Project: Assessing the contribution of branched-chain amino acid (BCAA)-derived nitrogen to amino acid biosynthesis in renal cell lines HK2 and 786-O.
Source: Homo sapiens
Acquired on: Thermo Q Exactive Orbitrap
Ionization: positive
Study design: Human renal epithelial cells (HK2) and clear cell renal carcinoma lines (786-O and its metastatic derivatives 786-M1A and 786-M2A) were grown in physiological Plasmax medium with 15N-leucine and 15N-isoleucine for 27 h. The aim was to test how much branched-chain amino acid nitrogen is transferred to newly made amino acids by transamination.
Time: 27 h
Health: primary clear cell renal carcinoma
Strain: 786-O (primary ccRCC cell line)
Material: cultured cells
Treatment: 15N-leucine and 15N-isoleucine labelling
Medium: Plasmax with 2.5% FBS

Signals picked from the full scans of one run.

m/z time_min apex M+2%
98.984 0.11 5.4e5 -
98.984 0.26 6.2e5 -
144.988 0.55 7.5e4 -
212.084 0.61 9.6e4 -
98.984 0.63 5.8e5 -
98.984 0.78 5.5e5 -
103.955 0.80 2.5e5 -
98.984 0.87 5.7e5 -
145.985 0.93 3.9e5 -
139.050 1.04 9.6e4 -
98.984 1.26 5.4e5 -
212.126 1.30 8.7e4 -
216.066 1.32 7.2e5 -
250.050 1.32 5.6e5 -
193.094 1.32 2.6e5 -
275.102 1.32 1.4e5 -
315.157 1.32 7.6e4 -
578.358 1.34 9.7e5 -
385.272 1.34 2.2e5 -
212.084 1.34 1.4e5 -
212.086 1.34 1.4e5 -
339.288 1.37 9.7e5 -
577.516 1.37 4.3e5 -
603.532 1.37 4.2e5 -
629.548 1.37 3.5e5 -
605.548 1.37 3.0e5 -
625.516 1.37 2.7e5 -
627.532 1.39 6.9e5 -
734.492 1.39 1.9e5 -
722.508 1.41 6.6e5 -
429.371 1.41 4.6e5 -
703.210 1.41 4.0e5 -
704.208 1.41 2.9e5 -
552.195 1.41 2.2e5 -
688.440 1.41 1.4e5 -
463.129 1.43 9.1e5 24
706.450 1.43 7.8e5 -
628.191 1.43 7.7e5 -
610.181 1.43 7.3e5 35
449.336 1.43 6.2e5 -
740.518 1.43 5.9e5 -
121.028 1.43 5.9e5 -
629.192 1.43 5.2e5 -
702.209 1.43 4.8e5 -
684.200 1.43 3.9e5 -
436.341 1.43 3.7e5 -
630.191 1.43 3.5e5 -
540.371 1.43 3.5e5 -
445.118 1.43 3.4e5 -
616.387 1.43 3.2e5 -
746.481 1.43 3.2e5 -
700.484 1.43 3.1e5 -
714.502 1.43 3.1e5 -
436.325 1.43 3.0e5 -
496.418 1.43 2.6e5 -
672.448 1.43 2.5e5 -
494.170 1.43 2.5e5 -
744.509 1.43 2.3e5 -
679.414 1.43 2.2e5 -
480.351 1.43 2.1e5 -
508.186 1.43 2.1e5 -
626.213 1.43 1.8e5 -
556.440 1.43 1.7e5 -
742.534 1.45 1.0e6 -
741.476 1.45 9.9e5 -
371.100 1.45 9.4e5 -
167.033 1.45 7.3e5 -
280.161 1.45 6.5e5 -
392.184 1.45 5.2e5 -
728.555 1.45 5.1e5 -
406.136 1.45 4.9e5 -
726.500 1.45 4.8e5 -
690.504 1.45 4.7e5 -
711.467 1.45 4.3e5 -
733.482 1.45 4.2e5 -
704.438 1.45 4.0e5 -
689.451 1.45 3.9e5 -
667.441 1.45 3.8e5 -
490.328 1.45 3.8e5 -
682.427 1.45 3.3e5 -
660.413 1.45 3.2e5 -
512.341 1.45 2.8e5 -
572.361 1.45 2.7e5 -
97.820 1.45 2.6e5 -
490.387 1.45 2.5e5 -
510.362 1.45 2.5e5 -
584.397 1.45 2.3e5 -
647.406 1.45 2.2e5 -
515.327 1.45 2.0e5 -
359.163 1.47 1.0e6 -
482.367 1.47 9.9e5 -
631.411 1.47 9.2e5 -
609.399 1.47 9.2e5 -
81.505 1.47 9.0e5 -
438.377 1.47 8.6e5 -
408.294 1.47 8.2e5 -
81.504 1.47 7.9e5 -
482.403 1.47 7.9e5 -
311.185 1.47 7.8e5 -
297.081 1.47 7.7e5 -
618.397 1.47 7.5e5 -
378.319 1.47 6.8e5 -
698.464 1.47 6.6e5 -
452.320 1.47 6.5e5 -
223.063 1.47 6.4e5 -
570.455 1.47 6.4e5 -
587.385 1.47 6.4e5 -
113.132 1.47 5.7e5 -
526.394 1.47 5.2e5 -
422.346 1.47 4.7e5 -
261.147 1.47 4.5e5 -
466.372 1.47 4.5e5 -
565.372 1.47 4.2e5 -
740.554 1.47 4.2e5 -
454.291 1.47 4.2e5 -
738.537 1.47 4.1e5 -
714.539 1.47 4.1e5 -
378.283 1.47 4.1e5 -
422.309 1.47 3.7e5 -
81.170 1.47 3.6e5 -
510.398 1.47 3.4e5 -
658.506 1.47 3.1e5 -
638.401 1.47 3.1e5 -
468.388 1.47 3.1e5 -
661.421 1.47 2.9e5 -
614.445 1.47 2.9e5 -
81.169 1.47 2.7e5 -
645.427 1.47 2.6e5 -
403.231 1.47 2.6e5 -
82.951 1.47 2.6e5 -
377.288 1.47 2.5e5 -
703.968 1.47 2.3e5 -
534.354 1.47 2.2e5 -
375.157 1.47 2.2e5 -
628.423 1.47 1.9e5 -
692.554 1.49 9.5e5 -
692.519 1.49 8.6e5 -
742.490 1.49 7.8e5 -
394.351 1.49 6.8e5 -
702.502 1.49 6.4e5 -
654.441 1.49 6.3e5 -
526.429 1.49 6.2e5 -
364.268 1.49 5.8e5 -
376.189 1.49 5.1e5 -
731.603 1.49 4.9e5 -
614.481 1.49 4.6e5 -
124.999 1.49 4.5e5 -
570.419 1.49 4.0e5 -
543.359 1.49 3.9e5 -
664.524 1.49 3.9e5 -
678.468 1.49 3.8e5 -
466.336 1.49 3.2e5 -
610.413 1.49 3.2e5 -
625.393 1.49 3.1e5 -
666.504 1.49 3.0e5 -
729.587 1.49 3.0e5 -
468.315 1.49 2.6e5 -
183.137 1.49 2.5e5 -
406.351 1.49 2.5e5 -
82.950 1.49 2.2e5 -
299.257 1.49 2.2e5 -
227.200 1.51 1.0e6 -
333.262 1.51 5.2e5 -
427.231 1.51 5.1e5 -
598.352 1.51 4.9e5 -
512.414 1.51 3.6e5 -
221.116 1.51 3.5e5 -
255.231 1.51 3.1e5 -
78.174 1.51 2.9e5 -
319.174 1.51 2.7e5 -
450.377 1.51 2.7e5 -
594.375 1.51 2.5e5 -
617.395 1.51 2.4e5 -
78.173 1.51 2.3e5 -
366.284 1.51 2.2e5 -
424.253 1.51 2.1e5 -
650.436 1.54 9.6e5 -
689.556 1.54 8.8e5 -
530.283 1.54 8.7e5 -
440.280 1.54 7.9e5 35
277.179 1.54 7.2e5 -
444.258 1.54 6.3e5 -
556.301 1.54 5.2e5 -
676.448 1.54 4.9e5 -
107.049 1.54 4.6e5 -
350.325 1.54 4.2e5 -
591.343 1.54 4.0e5 -
417.335 1.54 3.7e5 -
508.302 1.54 3.5e5 -
380.335 1.54 3.3e5 -
293.173 1.54 3.2e5 -
336.309 1.54 2.9e5 -
205.085 1.54 2.8e5 -
431.351 1.54 2.4e5 -
322.258 1.54 2.3e5 -
433.217 1.54 2.0e5 -
127.111 1.54 1.8e5 -
694.419 1.56 1.0e6 -
451.229 1.56 9.6e5 -
518.257 1.56 9.3e5 -
98.984 1.56 9.3e5 -
500.320 1.56 7.7e5 -
236.112 1.56 7.3e5 -
716.432 1.56 7.0e5 -
343.168 1.56 7.0e5 -
554.286 1.56 6.7e5 -
159.065 1.56 6.5e5 -
379.247 1.56 6.5e5 -
481.279 1.56 5.7e5 -
431.093 1.56 5.1e5 -
428.299 1.56 4.9e5 -
613.357 1.56 4.7e5 -
738.443 1.56 4.6e5 -
249.184 1.56 4.3e5 -
411.236 1.56 4.2e5 -
443.270 1.56 4.2e5 -
339.179 1.56 4.1e5 -
657.383 1.56 4.1e5 -
569.330 1.56 4.0e5 -
428.262 1.56 3.6e5 -
289.236 1.56 3.5e5 -
465.284 1.56 3.4e5 -
572.332 1.56 3.3e5 -
294.205 1.56 3.3e5 -
171.137 1.56 3.3e5 -
193.101 1.56 3.3e5 -
554.326 1.56 3.3e5 -
412.268 1.56 3.1e5 -
409.220 1.56 2.9e5 -
326.304 1.56 2.9e5 -
327.137 1.56 2.6e5 -
313.157 1.56 2.6e5 -
163.111 1.56 2.5e5 -
588.320 1.56 2.5e5 -
576.320 1.56 2.5e5 -
527.659 1.56 2.4e5 -
253.179 1.56 2.4e5 -
512.984 1.56 2.3e5 -
550.348 1.58 6.9e5 -
502.291 1.58 6.7e5 -
377.232 1.58 6.6e5 -
399.246 1.58 5.8e5 -
101.059 1.58 5.8e5 -
235.153 1.58 5.7e5 -
421.258 1.58 5.7e5 -
526.291 1.58 5.6e5 -
462.268 1.58 5.4e5 -
525.305 1.58 4.9e5 -
635.370 1.58 4.3e5 -
547.317 1.58 4.0e5 -
500.268 1.58 3.8e5 -
467.223 1.58 3.7e5 -
696.436 1.58 3.6e5 -
445.242 1.58 3.6e5 -
662.357 1.58 3.5e5 -
544.294 1.58 3.5e5 -
228.195 1.58 3.4e5 -
343.131 1.58 3.3e5 -
528.306 1.58 3.2e5 -
460.273 1.58 3.2e5 -
225.148 1.58 3.1e5 -
109.101 1.58 2.2e5 -
517.260 1.58 2.0e5 -
372.221 1.60 9.1e5 -
158.153 1.60 8.3e5 -
503.292 1.60 7.3e5 -
416.248 1.60 5.8e5 -
618.330 1.60 5.4e5 -
652.409 1.60 5.1e5 -
209.153 1.60 4.4e5 -
480.307 1.60 4.0e5 -
155.046 1.60 3.9e5 -
522.318 1.60 3.8e5 -
456.242 1.60 3.7e5 -
412.216 1.60 3.7e5 -
725.555 1.60 3.4e5 -
105.033 1.60 3.3e5 -
568.338 1.60 3.2e5 -
524.334 1.60 3.2e5 -
118.065 1.60 3.0e5 -
570.354 1.60 2.4e5 -
223.096 1.60 2.4e5 -
427.387 1.60 2.3e5 -
195.137 1.60 2.2e5 -
428.371 1.60 2.1e5 -
198.185 1.60 1.7e5 -
294.153 1.62 1.0e6 -
564.357 1.62 1.0e6 -
608.384 1.62 8.3e5 -
436.353 1.62 7.1e5 -
474.290 1.62 7.1e5 -
452.276 1.62 6.4e5 -
172.133 1.62 6.2e5 -
192.138 1.62 6.2e5 -
459.266 1.62 5.1e5 -
331.175 1.62 4.6e5 -
437.252 1.62 4.1e5 -
506.358 1.62 3.9e5 -
224.185 1.62 3.7e5 -
342.175 1.62 3.5e5 -
438.295 1.62 3.3e5 -
204.105 1.62 3.1e5 -
481.780 1.62 2.6e5 -
510.390 1.62 2.6e5 -
172.169 1.62 2.2e5 -
227.163 1.62 2.2e5 -
244.190 1.64 6.4e5 -
277.127 1.64 6.3e5 -
574.304 1.64 6.1e5 -
117.069 1.64 5.6e5 -
544.337 1.64 5.6e5 -
226.179 1.64 5.4e5 -
363.176 1.64 5.3e5 -
430.263 1.64 5.0e5 -
299.109 1.64 4.8e5 -
325.157 1.64 4.0e5 -
546.352 1.64 3.9e5 -
398.325 1.64 3.2e5 -
353.156 1.64 3.2e5 -
267.143 1.64 3.1e5 -
149.059 1.64 3.1e5 -
399.356 1.64 2.8e5 -
105.070 1.64 2.8e5 -
348.201 1.64 2.5e5 -
327.173 1.64 2.2e5 -
107.070 1.64 1.7e5 -
408.322 1.66 7.4e5 -
491.359 1.66 6.6e5 -
490.284 1.66 5.5e5 -
452.310 1.66 5.4e5 -
371.325 1.66 5.1e5 -
494.323 1.66 4.9e5 -
247.110 1.66 4.1e5 -
493.375 1.66 3.3e5 -
167.106 1.66 3.2e5 -
432.322 1.66 2.9e5 -
370.294 1.66 2.0e5 -
191.127 1.66 2.0e5 -
399.325 1.66 1.9e5 -
123.080 1.66 1.6e5 -
179.127 1.68 8.8e5 -
210.169 1.68 3.8e5 -
288.288 1.68 3.7e5 -
482.358 1.68 3.4e5 -
371.226 1.68 3.1e5 -
666.388 1.68 2.8e5 -
167.154 1.68 2.8e5 -
155.106 1.68 2.6e5 -
117.091 1.68 2.6e5 -
196.154 1.68 2.5e5 -
209.095 1.68 2.5e5 -
414.320 1.68 2.1e5 -
446.258 1.71 8.7e5 -
327.200 1.71 8.2e5 -
165.111 1.71 7.9e5 -
486.252 1.71 7.6e5 -
367.195 1.71 5.9e5 -
416.335 1.71 5.9e5 -
180.101 1.71 4.0e5 -
534.310 1.71 3.8e5 -
298.149 1.71 3.6e5 -
578.336 1.71 3.3e5 -
183.101 1.71 3.1e5 -
488.269 1.71 2.9e5 -
622.362 1.71 2.6e5 -
146.117 1.71 2.4e5 -
240.170 1.71 1.8e5 -
323.169 1.73 9.7e5 -
297.153 1.73 9.0e5 -
240.142 1.73 8.2e5 -
416.211 1.73 7.1e5 -
398.201 1.73 6.0e5 -
442.226 1.73 5.8e5 -
460.237 1.73 4.5e5 -
354.175 1.73 4.2e5 -
133.085 1.73 3.8e5 -
389.178 1.73 3.7e5 -
504.263 1.73 3.5e5 -
548.289 1.73 3.5e5 -
592.315 1.73 2.6e5 -
306.180 1.73 2.5e5 -
313.175 1.73 2.5e5 -
89.059 1.73 1.8e5 -
246.133 1.73 1.7e5 -
279.143 1.75 1.0e6 -
226.128 1.75 8.4e5 -
284.133 1.75 7.5e5 -
235.117 1.75 7.0e5 -
192.068 1.75 6.3e5 -
190.053 1.75 4.9e5 -
296.169 1.75 4.8e5 -
230.151 1.75 4.6e5 -
231.083 1.75 4.6e5 -
330.211 1.75 4.1e5 -
170.117 1.75 4.0e5 -
247.166 1.75 3.7e5 -
261.130 1.75 3.4e5 -
260.185 1.75 3.3e5 -
229.154 1.75 3.3e5 -
144.065 1.75 3.2e5 -
